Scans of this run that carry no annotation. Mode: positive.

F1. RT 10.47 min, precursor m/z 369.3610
++++ [above 60% of base peak] | 147.121 / 161.137
+++ [25-60%] | 95.089 / 105.073 / 109.104 / 119.089 / 133.105 / 135.121 / 175.153 / 369.361

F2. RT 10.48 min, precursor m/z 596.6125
++++ [above 60% of base peak] | 578.601
+++ [25-60%] | 266.290 / 284.301 / 312.335 / 579.605
++ [5-25%] | 285.307 / 302.312 / 313.339 / 560.591 / 580.609

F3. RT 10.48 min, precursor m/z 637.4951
++++ [above 60% of base peak] | 637.497
+++ [25-60%] | 250.259
++ [5-25%] | 236.245 / 237.246 / 252.275 / 254.254 / 264.278 / 268.273 / 282.288 / 622.624

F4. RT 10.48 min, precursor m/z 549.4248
++++ [above 60% of base peak] | 549.425
+++ [25-60%] | 262.260 / 355.294 / 377.274
++ [5-25%] | 127.115 / 155.148 / 250.259 / 356.296 / 383.326 / 405.306

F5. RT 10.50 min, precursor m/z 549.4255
++++ [above 60% of base peak] | 262.260 / 549.425
+++ [25-60%] | 355.293 / 377.275 / 383.323
++ [5-25%] | 127.113 / 155.147 / 248.243 / 298.354 / 547.443

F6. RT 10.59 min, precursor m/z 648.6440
++++ [above 60% of base peak] | 630.633
+++ [25-60%] | 266.291 / 284.303 / 535.445 / 631.634
++ [5-25%] | 267.296 / 285.300 / 612.619 / 632.638 / 648.647

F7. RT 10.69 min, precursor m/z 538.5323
++++ [above 60% of base peak] | 264.276
++ [5-25%] | 252.275 / 265.279 / 282.286
+ [below 5%] | 253.278 / 256.270 / 283.288 / 520.521

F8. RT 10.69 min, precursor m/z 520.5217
++++ [above 60% of base peak] | 264.276
++ [5-25%] | 252.275 / 265.279 / 282.286
+ [below 5%] | 266.283 / 283.289

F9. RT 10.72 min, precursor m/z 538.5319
++++ [above 60% of base peak] | 264.275
++ [5-25%] | 252.275 / 265.279 / 282.286
+ [below 5%] | 253.279 / 283.289 / 520.521

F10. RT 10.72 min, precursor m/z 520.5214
++++ [above 60% of base peak] | 264.275
++ [5-25%] | 252.275 / 265.279 / 282.287
+ [below 5%] | 236.245 / 283.290

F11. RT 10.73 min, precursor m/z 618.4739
++++ [above 60% of base peak] | 560.516
+++ [25-60%] | 561.519
++ [5-25%] | 80.951 / 82.947 / 540.014 / 558.029 / 562.525 / 615.531 / 615.599 / 616.591

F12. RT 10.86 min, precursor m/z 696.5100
++++ [above 60% of base peak] | 639.509
+++ [25-60%] | 80.951 / 164.013 / 640.512 / 653.463 / 696.511
++ [5-25%] | 120.969 / 279.273 / 413.213 / 654.468

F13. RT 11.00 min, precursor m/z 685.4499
++++ [above 60% of base peak] | 685.450
+ [below 5%] | 562.533

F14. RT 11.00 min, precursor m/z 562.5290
++++ [above 60% of base peak] | 562.526
++ [5-25%] | 310.318 / 559.536 / 560.536
+ [below 5%] | 282.293 / 559.438 / 560.417

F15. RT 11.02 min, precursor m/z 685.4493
++++ [above 60% of base peak] | 685.450

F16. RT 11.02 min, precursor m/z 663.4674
++++ [above 60% of base peak] | 495.276 / 551.340
+++ [25-60%] | 439.214 / 496.280 / 552.344 / 607.402
++ [5-25%] | 383.151 / 440.216 / 608.406 / 663.466

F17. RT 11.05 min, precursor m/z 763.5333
++++ [above 60% of base peak] | 101.074
++ [5-25%] | 184.077
+ [below 5%] | 102.077 / 281.252 / 707.651 / 760.608

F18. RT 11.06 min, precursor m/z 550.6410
++++ [above 60% of base peak] | 550.639
+++ [25-60%] | 264.274
++ [5-25%] | 250.259 / 265.276 / 282.286
+ [below 5%] | 236.241 / 238.257 / 252.273 / 298.351 / 548.626

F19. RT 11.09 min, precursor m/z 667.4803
++++ [above 60% of base peak] | 667.480
++ [5-25%] | 255.238 / 311.301
+ [below 5%] | 235.142 / 256.242 / 283.269 / 312.306 / 496.280 / 552.343 / 664.468

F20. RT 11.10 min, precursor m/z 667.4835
++++ [above 60% of base peak] | 667.480
++ [5-25%] | 255.238 / 283.267 / 311.296
+ [below 5%] | 237.117 / 256.242 / 284.275 / 312.300 / 664.441 / 665.542

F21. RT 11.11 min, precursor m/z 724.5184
++++ [above 60% of base peak] | 685.450 / 724.517
+++ [25-60%] | 686.454
++ [5-25%] | 687.452
+ [below 5%] | 181.091 / 281.253 / 551.341 / 589.494 / 590.495 / 721.519

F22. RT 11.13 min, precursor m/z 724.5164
++++ [above 60% of base peak] | 685.450
+++ [25-60%] | 686.449 / 724.515
++ [5-25%] | 687.454
+ [below 5%] | 164.009 / 552.344 / 572.482 / 590.512 / 721.498 / 722.588

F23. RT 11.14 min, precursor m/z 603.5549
++++ [above 60% of base peak] | 603.556
++ [5-25%] | 601.442 / 601.946
+ [below 5%] | 291.165 / 601.280

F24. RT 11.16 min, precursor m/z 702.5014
++++ [above 60% of base peak] | 702.502
++ [5-25%] | 589.495
+ [below 5%] | 223.070 / 281.251 / 282.263 / 549.497 / 667.495 / 699.625 / 700.614 / 700.661

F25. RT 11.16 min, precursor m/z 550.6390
++++ [above 60% of base peak] | 550.640
++ [5-25%] | 548.624
+ [below 5%] | 181.091 / 223.098 / 298.349 / 536.545 / 547.366 / 547.401 / 547.607 / 548.398

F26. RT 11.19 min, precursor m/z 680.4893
++++ [above 60% of base peak] | 680.489
++ [5-25%] | 615.512
+ [below 5%] | 281.255 / 282.284 / 537.496 / 563.470 / 616.508 / 666.657 / 677.470 / 677.607

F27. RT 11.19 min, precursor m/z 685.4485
++++ [above 60% of base peak] | 685.448
+++ [25-60%] | 615.509
++ [5-25%] | 616.512 / 681.989 / 682.501 / 682.794
+ [below 5%] | 282.288 / 666.643 / 682.136 / 683.613

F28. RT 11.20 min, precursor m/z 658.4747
++++ [above 60% of base peak] | 658.476
+ [below 5%] | 209.088 / 281.257 / 283.263 / 339.148 / 521.471 / 589.485 / 655.605 / 656.573

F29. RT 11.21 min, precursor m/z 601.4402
++++ [above 60% of base peak] | 601.439
++ [5-25%] | 255.240
+ [below 5%] | 205.050 / 237.120 / 598.336 / 599.334 / 599.535

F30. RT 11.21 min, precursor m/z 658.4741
++++ [above 60% of base peak] | 658.475
++ [5-25%] | 281.252
+ [below 5%] | 195.108 / 237.114 / 327.159 / 589.487 / 655.522

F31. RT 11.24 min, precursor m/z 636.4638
++++ [above 60% of base peak] | 636.462
++ [5-25%] | 283.271 / 311.301 / 633.466
+ [below 5%] | 197.082 / 284.269 / 312.312 / 634.151 / 634.453

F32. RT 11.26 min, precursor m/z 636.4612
++++ [above 60% of base peak] | 636.461
++ [5-25%] | 283.271 / 311.302
+ [below 5%] | 121.105 / 137.061 / 197.082 / 281.254 / 633.465 / 634.171 / 634.428

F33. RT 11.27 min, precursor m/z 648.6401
++++ [above 60% of base peak] | 264.275
++ [5-25%] | 252.274 / 265.278 / 282.284 / 630.635
+ [below 5%] | 236.242 / 253.274 / 283.288 / 577.492 / 631.635

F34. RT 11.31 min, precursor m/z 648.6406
++++ [above 60% of base peak] | 264.275
++ [5-25%] | 252.274 / 265.278 / 282.285 / 630.629
+ [below 5%] | 236.241 / 253.276 / 283.288 / 612.616 / 631.631

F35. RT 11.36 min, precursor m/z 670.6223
++++ [above 60% of base peak] | 667.561
+++ [25-60%] | 668.565 / 670.620
++ [5-25%] | 269.251 / 311.264 / 667.509
+ [below 5%] | 262.258 / 270.255 / 309.172 / 603.508

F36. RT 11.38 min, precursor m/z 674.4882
++++ [above 60% of base peak] | 674.488
+++ [25-60%] | 671.624
++ [5-25%] | 262.262 / 264.277 / 269.253 / 311.264 / 364.266 / 671.480 / 671.982 / 672.482

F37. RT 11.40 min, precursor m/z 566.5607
++++ [above 60% of base peak] | 264.274
++ [5-25%] | 236.242 / 252.274 / 265.277 / 282.286
+ [below 5%] | 237.247 / 253.277 / 283.287 / 310.318 / 548.549

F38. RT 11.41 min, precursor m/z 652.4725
++++ [above 60% of base peak] | 652.475
++ [5-25%] | 264.273 / 265.276 / 269.254 / 588.548
+ [below 5%] | 589.549 / 649.481 / 649.547 / 649.971 / 650.508

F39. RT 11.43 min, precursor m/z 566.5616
++++ [above 60% of base peak] | 264.274
++ [5-25%] | 236.243 / 252.274 / 265.278 / 282.285 / 284.299
+ [below 5%] | 254.255 / 283.288 / 310.319 / 564.621

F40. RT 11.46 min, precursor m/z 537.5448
++++ [above 60% of base peak] | 282.285
++ [5-25%] | 281.300 / 283.288 / 299.311 / 300.316
+ [below 5%] | 284.288 / 537.546

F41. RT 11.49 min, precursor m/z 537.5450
++++ [above 60% of base peak] | 282.285
++ [5-25%] | 281.301 / 283.288 / 299.311
+ [below 5%] | 300.315 / 537.544

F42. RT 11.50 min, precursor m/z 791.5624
++++ [above 60% of base peak] | 791.562
++ [5-25%] | 184.077 / 283.268

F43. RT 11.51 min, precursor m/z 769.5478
++++ [above 60% of base peak] | 769.549
++ [5-25%] | 283.268
+ [below 5%] | 89.064 / 133.088 / 184.079 / 284.271 / 745.427 / 766.555 / 767.551

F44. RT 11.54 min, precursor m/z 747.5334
++++ [above 60% of base peak] | 747.534
++ [5-25%] | 283.268
+ [below 5%] | 177.112 / 210.121 / 284.274 / 377.221 / 744.870 / 745.056 / 745.195 / 745.514

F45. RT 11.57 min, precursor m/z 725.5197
++++ [above 60% of base peak] | 725.520
++ [5-25%] | 283.268 / 685.446
+ [below 5%] | 284.272 / 495.266 / 551.324 / 670.622 / 686.452 / 722.346 / 722.470

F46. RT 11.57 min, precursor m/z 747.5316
++++ [above 60% of base peak] | 747.531
++ [5-25%] | 283.270
+ [below 5%] | 284.271 / 745.198 / 745.511 / 745.550 / 745.600

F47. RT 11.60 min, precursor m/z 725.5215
++++ [above 60% of base peak] | 725.520
++ [5-25%] | 283.268 / 685.443
+ [below 5%] | 284.273 / 421.257 / 670.625 / 686.453 / 687.448 / 722.531 / 723.469

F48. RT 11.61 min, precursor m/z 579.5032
++++ [above 60% of base peak] | 579.506
+++ [25-60%] | 268.306
++ [5-25%] | 269.307 / 286.314 / 312.333 / 562.600 / 563.606
+ [below 5%] | 313.333 / 577.343 / 577.405

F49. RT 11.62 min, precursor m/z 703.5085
++++ [above 60% of base peak] | 703.507
++ [5-25%] | 283.268
+ [below 5%] | 284.272 / 701.531 / 701.634

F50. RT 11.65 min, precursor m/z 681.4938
++++ [above 60% of base peak] | 681.493
++ [5-25%] | 283.270
+ [below 5%] | 123.044 / 181.088 / 617.519 / 678.477 / 679.467

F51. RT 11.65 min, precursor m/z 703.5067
++++ [above 60% of base peak] | 703.506
++ [5-25%] | 283.268
+ [below 5%] | 284.273 / 355.072 / 356.080 / 563.525 / 701.002

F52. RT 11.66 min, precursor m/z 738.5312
++++ [above 60% of base peak] | 738.527
++ [5-25%] | 668.543 / 703.513
+ [below 5%] | 309.279 / 667.535 / 735.555

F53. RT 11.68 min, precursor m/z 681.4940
++++ [above 60% of base peak] | 681.494
++ [5-25%] | 283.268
+ [below 5%] | 123.045 / 133.088 / 179.069 / 284.271 / 333.202 / 617.523 / 678.490 / 679.447

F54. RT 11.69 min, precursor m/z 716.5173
++++ [above 60% of base peak] | 716.517
++ [5-25%] | 309.284 / 647.564 / 681.497 / 714.649
+ [below 5%] | 195.103 / 681.997 / 713.320 / 713.664

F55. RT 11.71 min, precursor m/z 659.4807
++++ [above 60% of base peak] | 659.480
+ [below 5%] | 283.268 / 656.606 / 657.358 / 657.615

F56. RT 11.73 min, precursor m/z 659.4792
++++ [above 60% of base peak] | 659.478
++ [5-25%] | 283.268
+ [below 5%] | 123.043 / 158.965 / 266.288 / 284.273 / 656.502 / 656.609 / 657.552 / 657.614

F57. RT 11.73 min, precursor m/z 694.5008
++++ [above 60% of base peak] | 694.501
++ [5-25%] | 164.010 / 659.474
+ [below 5%] | 120.966 / 207.101 / 555.480 / 597.501 / 634.578 / 653.468 / 691.432

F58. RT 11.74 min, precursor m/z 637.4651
++++ [above 60% of base peak] | 637.465
++ [5-25%] | 283.267
+ [below 5%] | 166.094 / 311.300 / 312.303 / 421.221 / 634.162 / 634.477

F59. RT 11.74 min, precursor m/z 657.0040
++++ [above 60% of base peak] | 283.268
+++ [25-60%] | 284.277 / 654.453 / 655.389

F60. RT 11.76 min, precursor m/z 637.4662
++++ [above 60% of base peak] | 637.465
++ [5-25%] | 283.269
+ [below 5%] | 284.270 / 311.302 / 312.308 / 635.167 / 635.281 / 635.397 / 635.465 / 635.576

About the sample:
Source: Homo sapiens
Instrument: maXis
Time: time point 4
Material: saliva
Extract: methanol
Study: SEED - Saliva Metabolomics
